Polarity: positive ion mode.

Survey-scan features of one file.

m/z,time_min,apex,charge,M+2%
202.988,9.11,3.1e1,-,-
387.183,9.13,1.1e3,1,7
121.067,9.13,2.0e2,1,-
418.228,9.13,1.7e2,1,7
404.214,9.13,1.7e2,-,-
489.115,9.13,1.5e2,-,-
466.230,9.13,1.5e2,1,10
323.049,9.13,9.3e1,1,40
133.978,9.13,4.1e1,-,-
355.113,9.13,3.2e1,-,-
105.072,9.15,1.2e2,-,-
432.246,9.15,5.8e1,1,-
409.170,9.15,3.7e1,-,-
112.019,9.16,4.0e1,-,-
111.020,9.18,1.1e2,-,-
141.960,9.22,3.9e1,-,-
140.999,9.23,4.4e1,-,-
139.992,9.28,4.3e1,-,-
141.958,9.37,3.7e1,-,-
145.958,9.40,6.2e1,-,-
112.019,9.45,4.1e1,-,-
141.963,9.47,5.4e1,-,-
138.982,9.49,6.6e1,-,-
133.979,9.49,4.4e1,-,-
139.989,9.49,3.5e1,-,-
111.020,9.61,1.1e2,-,-
140.955,9.79,3.4e1,-,-
140.993,9.81,6.0e1,-,-
184.990,9.83,6.1e1,-,-
137.967,9.91,4.5e1,-,-
145.958,9.96,5.9e1,1,-
113.967,9.96,5.7e1,-,-
101.968,9.98,4.6e1,-,-
101.509,10.02,5.3e1,-,-
154.970,10.02,3.1e1,-,-
191.185,10.13,3.6e1,-,-
137.965,10.15,3.4e1,-,-
137.968,10.19,4.1e1,-,-
191.181,10.20,3.8e1,-,-
139.991,10.20,3.6e1,-,-
140.996,10.29,5.2e1,-,-
137.966,10.29,3.5e1,-,-
137.969,10.41,3.6e1,-,-
111.020,10.49,1.6e2,-,-
112.018,10.49,7.0e1,-,-
184.990,10.63,6.1e1,-,-
139.991,10.63,4.1e1,-,-
141.961,10.68,4.6e1,-,-
518.334,10.70,4.2e1,1,-
202.129,10.78,4.3e1,-,-
101.011,10.78,4.1e1,-,-
137.967,10.80,3.3e1,-,-
112.018,10.81,4.4e1,-,-
141.960,10.95,3.7e1,-,-
112.019,10.98,6.5e1,-,-
140.998,11.00,5.2e1,-,-
243.891,11.00,3.4e1,-,-
158.962,11.05,3.4e1,-,-
186.975,11.12,3.1e1,-,-
139.990,11.17,3.9e1,-,-
141.961,11.21,3.2e1,-,-
520.352,11.46,1.3e2,1,-
158.965,11.48,3.5e1,-,-
113.967,11.55,4.8e1,-,-
243.888,11.56,3.2e1,-,-
140.994,11.68,4.5e1,-,-
141.963,11.72,3.4e1,-,-
111.020,11.87,1.7e2,-,-
112.018,11.87,8.4e1,-,-
139.991,11.94,3.4e1,-,-
133.978,11.95,5.3e1,-,-
440.361,11.95,3.1e1,-,-
145.958,12.00,5.7e1,-,-
496.349,12.09,8.0e1,-,-
140.999,12.16,3.8e1,-,-
112.017,12.19,4.4e1,-,-
184.990,12.23,6.2e1,-,-
138.979,12.24,5.1e1,-,-
140.995,12.29,5.0e1,-,-
243.890,12.36,4.5e1,-,-
138.982,12.46,5.8e1,-,-
371.110,12.48,9.8e1,-,-
372.109,12.48,4.7e1,-,-
149.026,12.52,6.2e1,-,-
140.998,12.60,4.0e1,-,-
113.967,12.62,3.8e1,-,-
111.020,12.70,1.9e2,-,-
100.014,12.70,7.0e1,-,-
112.018,12.70,6.4e1,-,-
141.963,12.70,3.1e1,-,-
140.995,12.77,4.6e1,-,-
145.959,12.80,5.0e1,-,-
133.978,12.80,4.7e1,-,-
184.987,12.86,4.8e1,-,-
243.888,13.01,3.7e1,-,-
139.990,13.01,3.1e1,-,-
101.968,13.08,4.1e1,-,-
243.894,13.14,3.5e1,1,-
145.958,13.20,5.7e1,-,-
243.887,13.25,3.2e1,-,-
186.985,13.31,3.3e1,-,-
140.995,13.38,5.1e1,-,-
139.993,13.38,3.2e1,-,-
143.962,13.40,1.1e2,-,-
243.890,13.47,3.3e1,-,-
182.965,13.48,4.2e1,-,-
184.989,13.60,6.1e1,-,-
139.991,13.60,3.5e1,-,-
101.012,13.62,4.1e1,-,-
111.020,13.64,1.2e2,-,-
614.501,13.64,3.5e1,-,-
184.991,13.65,5.3e1,-,-
790.607,13.71,4.7e1,1,-
182.964,13.71,4.6e1,-,-
133.979,13.72,3.7e1,-,-
243.889,13.72,3.5e1,-,-
570.461,13.74,3.3e1,-,-
746.572,13.79,6.4e1,-,-
702.548,13.82,7.9e1,-,-
658.525,13.86,6.5e1,1,-
140.993,13.86,4.4e1,-,-
133.976,13.88,4.4e1,-,-
614.488,13.93,5.8e1,-,-
570.464,13.94,6.9e1,1,-
182.966,13.94,4.5e1,-,-
526.439,13.99,5.0e1,-,-
445.128,14.01,3.1e2,1,-
463.139,14.01,1.3e2,-,-
371.109,14.01,9.7e1,1,-
464.137,14.01,7.5e1,-,-
485.119,14.01,6.2e1,-,-
465.140,14.01,5.3e1,-,-
508.201,14.01,4.8e1,-,-
482.411,14.01,4.3e1,-,-
790.593,14.01,3.2e1,-,-
494.178,14.03,1.2e2,-,-
223.069,14.03,5.6e1,-,-
429.096,14.03,4.4e1,-,-
496.187,14.03,4.3e1,-,-
112.018,14.06,5.6e1,-,-
140.998,14.16,3.3e1,-,-
243.887,14.18,3.8e1,-,-
614.492,14.20,7.2e1,-,-
526.438,14.25,4.7e1,1,-
526.445,14.28,3.8e1,-,-
145.958,14.30,4.8e1,-,-
746.584,14.30,3.1e1,-,-
140.994,14.39,3.7e1,-,-
257.273,14.56,4.6e1,-,-
256.267,14.57,2.7e2,-,-
243.892,14.62,4.5e1,-,-
637.315,14.64,1.6e2,-,-
182.964,14.69,4.3e1,-,-
282.284,14.83,2.4e2,-,-
184.986,14.91,3.1e1,-,-
139.991,14.96,3.3e1,-,-
101.011,15.05,3.4e1,-,-
111.020,15.07,1.6e2,-,-
100.013,15.07,6.0e1,-,-
184.992,15.10,3.7e1,-,-
112.018,15.12,5.4e1,-,-
182.966,15.15,5.9e1,1,-
115.967,15.20,1.2e2,-,-
243.887,15.22,6.2e1,-,-
117.963,15.22,5.3e1,-,-
133.978,15.22,4.6e1,-,-
138.980,15.24,6.0e1,-,-
243.891,15.27,5.2e1,-,-
101.509,15.27,4.1e1,-,-
554.186,15.29,3.7e2,1,39
568.203,15.29,2.2e2,-,-
372.110,15.29,1.4e2,-,-
373.106,15.29,1.0e2,-,-
519.150,15.29,9.8e1,-,-
537.158,15.29,8.9e1,-,-
559.146,15.29,7.9e1,-,-
538.160,15.29,6.4e1,-,-
583.212,15.29,4.6e1,-,-
184.988,15.30,4.4e1,-,-
133.980,15.32,3.5e1,-,-
112.017,15.34,6.5e1,-,-
334.315,15.37,4.9e1,-,-
140.995,15.37,3.2e1,-,-
111.020,15.41,1.3e2,-,-
112.019,15.41,6.1e1,-,-
243.888,15.42,5.6e1,-,-
271.277,15.44,7.1e2,1,-
228.199,15.44,3.9e1,-,-
138.981,15.46,4.1e1,-,-
182.967,15.49,3.8e1,-,-
245.885,15.51,3.5e1,-,-
243.891,15.59,4.8e1,-,-
338.347,15.66,2.7e2,1,-
384.352,15.66,2.2e2,1,-
484.409,15.66,6.5e1,-,-
111.020,15.71,8.2e1,-,-
112.017,15.71,3.4e1,-,-
536.176,15.71,3.1e1,-,-
526.445,15.88,3.1e1,-,-
284.298,15.93,4.9e2,-,-
285.305,15.95,8.3e1,-,-
228.201,16.00,1.2e2,-,-
293.287,16.00,4.1e1,-,-
311.319,16.02,5.5e2,1,-
200.167,16.02,1.5e2,-,-
336.331,16.15,4.9e2,-,-
338.344,16.17,6.2e1,-,-
228.201,16.17,5.8e1,-,-
100.509,16.19,3.1e1,-,-
628.212,16.24,9.7e1,-,-
629.204,16.26,6.6e1,-,-
630.205,16.26,6.0e1,-,-
101.072,16.61,2.0e2,-,-
391.288,16.68,1.0e2,1,-
610.197,16.75,8.6e1,-,-
611.194,16.75,5.7e1,1,25
102.090,16.83,3.9e1,-,-
536.179,16.94,1.0e2,1,39
228.200,17.00,2.2e2,1,-
339.350,17.00,1.9e2,-,-
226.184,17.00,1.1e2,-,-
102.093,17.60,6.8e1,-,-
102.129,17.60,4.7e1,-,-
226.956,17.72,7.1e1,-,-
242.931,17.77,3.2e1,-,-
184.988,17.82,6.3e2,-,-
145.957,17.82,5.2e2,-,-
101.969,17.82,3.4e2,-,-
139.990,17.82,3.3e2,-,-
142.996,17.82,2.2e2,-,-
133.979,17.82,1.7e2,-,-
144.980,17.82,1.5e2,-,-
780.575,17.82,1.1e2,-,-
102.967,17.82,4.2e1,-,-
100.510,17.84,6.9e2,-,-
115.965,17.84,4.7e2,-,-
111.021,17.84,2.9e2,-,-
117.963,17.84,2.4e2,-,-
138.981,17.84,2.3e2,-,-
182.968,17.84,2.0e2,1,-
100.015,17.84,1.3e2,-,-
112.020,17.84,1.3e2,-,-
306.898,17.84,1.2e2,-,-
101.013,17.84,9.9e1,-,-
223.995,17.84,7.7e1,-,-
153.966,17.84,5.9e1,-,-
308.895,17.84,5.3e1,-,-
178.996,17.84,4.7e1,-,-
102.510,17.84,3.6e1,-,-
154.972,17.85,1.5e2,-,-
137.968,17.85,1.4e2,-,-
271.899,17.85,5.9e1,-,-
110.977,17.85,5.2e1,-,-
109.972,17.85,5.0e1,-,-
155.974,17.85,3.6e1,-,-
140.957,17.87,1.8e2,-,-
299.890,17.87,4.5e1,-,-
241.888,17.87,3.4e1,-,-
100.962,17.89,3.4e1,-,-
185.989,17.91,4.2e1,-,-
242.895,17.91,3.2e1,-,-
365.796,17.91,3.1e1,-,-
141.960,17.92,5.0e2,-,-
112.960,17.92,9.8e1,-,-
159.971,17.92,7.5e1,-,-
111.974,17.92,5.6e1,-,-
271.895,17.92,4.4e1,-,-
113.964,17.94,4.4e2,-,-
303.888,17.94,1.5e2,-,-
114.972,17.94,1.2e2,-,-
246.868,17.94,1.1e2,-,-
136.465,17.94,3.7e1,-,-
126.972,17.94,3.4e1,-,-
158.962,17.96,5.0e2,-,-
186.961,17.96,3.0e2,-,-
142.969,17.96,9.2e1,-,-
117.938,17.96,8.8e1,-,-
139.968,17.96,4.8e1,-,-
145.935,17.97,1.2e2,-,-
453.791,17.97,1.0e2,1,-
287.889,17.97,8.4e1,-,-
275.892,17.97,4.9e1,-,-
512.833,17.97,3.7e1,-,-
642.632,17.97,3.1e1,-,-
128.954,17.99,1.1e2,-,-
408.794,17.99,1.0e2,-,-
287.895,17.99,7.1e1,-,-
263.873,17.99,5.6e1,-,-
410.790,17.99,5.1e1,-,-
149.956,17.99,3.4e1,-,-
451.786,17.99,3.2e1,-,-
298.863,18.01,6.7e1,-,-
156.972,18.01,6.5e1,-,-
523.692,18.01,3.3e1,-,-
301.863,18.02,6.5e1,-,-
300.868,18.02,5.6e1,-,-
130.969,18.04,1.2e2,-,-
445.779,18.04,3.3e1,-,-
443.772,18.06,4.8e1,-,-
441.767,18.08,3.6e1,-,-
159.969,18.11,5.4e1,-,-
447.772,18.13,3.5e1,-,-
298.858,18.14,5.6e1,-,-
259.859,18.14,4.7e1,-,-
139.993,18.18,3.8e1,-,-
139.989,18.28,3.5e1,-,-
303.877,18.33,3.9e1,-,-
139.991,18.43,3.9e1,-,-
145.933,18.64,6.7e1,-,-
114.965,18.67,3.2e1,-,-
182.972,18.67,3.1e1,-,-
186.961,18.84,7.1e1,-,-
139.994,18.99,3.3e1,-,-
186.962,19.03,5.3e1,-,-
186.970,19.15,8.1e1,-,-
114.962,19.21,3.5e1,-,-
145.931,19.25,4.0e1,-,-
142.992,19.25,3.9e1,-,-
114.959,19.37,3.3e1,-,-
